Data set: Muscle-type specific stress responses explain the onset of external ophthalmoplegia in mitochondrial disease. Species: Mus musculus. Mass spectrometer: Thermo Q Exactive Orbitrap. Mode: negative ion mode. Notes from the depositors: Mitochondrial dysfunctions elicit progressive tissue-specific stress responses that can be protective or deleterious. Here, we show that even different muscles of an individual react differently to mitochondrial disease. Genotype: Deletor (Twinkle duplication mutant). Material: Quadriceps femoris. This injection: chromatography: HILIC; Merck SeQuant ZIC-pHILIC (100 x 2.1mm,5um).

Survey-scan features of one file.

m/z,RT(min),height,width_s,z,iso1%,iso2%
61.006,10.93,9.0e6,6,-,-,-
60.981,10.95,8.7e6,9,-,-,-
89.025,10.97,4.7e7,9,-,-,-
60.009,11.01,4.5e7,6,1,1,-
147.030,11.01,9.4e6,4,-,-,-
89.025,11.03,4.7e7,19,-,-,-
60.992,11.03,4.1e7,6,-,-,-
61.996,11.05,1.6e7,16,-,-,-
60.993,11.07,1.3e9,6,1,0,1
60.009,11.07,4.6e7,14,1,1,-
147.030,11.07,2.6e7,7,1,5,-
117.020,11.07,1.3e7,5,1,7,-
60.993,11.10,1.3e9,13,-,-,-
347.040,11.18,1.9e8,13,1,11,2
173.016,11.18,6.4e7,9,2,11,-
61.006,11.18,8.9e6,9,-,-,-
695.091,11.20,4.2e7,9,1,26,7
229.012,11.20,1.7e7,16,1,7,-
577.060,11.20,8.6e6,10,1,20,-
60.993,11.26,1.2e9,8,-,-,-
60.009,11.30,4.6e7,15,1,2,-
60.993,11.34,1.3e9,7,1,1,-
96.970,11.36,3.8e7,4,-,-,-
60.993,11.40,1.2e9,5,-,-,-
60.009,11.40,4.6e7,7,-,-,-
96.970,11.43,1.4e8,5,-,-,-
78.959,11.43,1.6e7,7,-,-,-
194.947,11.45,9.0e7,23,-,-,-
176.936,11.45,3.0e7,24,-,-,-
292.924,11.47,3.1e7,20,-,-,-
78.959,11.49,1.7e7,11,-,-,-
390.901,11.49,8.7e6,17,-,-,-
61.997,11.51,1.5e7,5,-,-,-
60.980,11.53,8.5e6,15,-,-,-
60.009,11.55,4.6e7,8,-,-,-
133.014,11.59,3.2e8,10,1,4,1
89.025,11.61,4.8e7,10,-,-,-
115.004,11.65,2.5e7,11,1,6,-
78.959,11.65,1.3e7,17,-,-,-
60.993,11.67,1.2e9,13,1,1,-
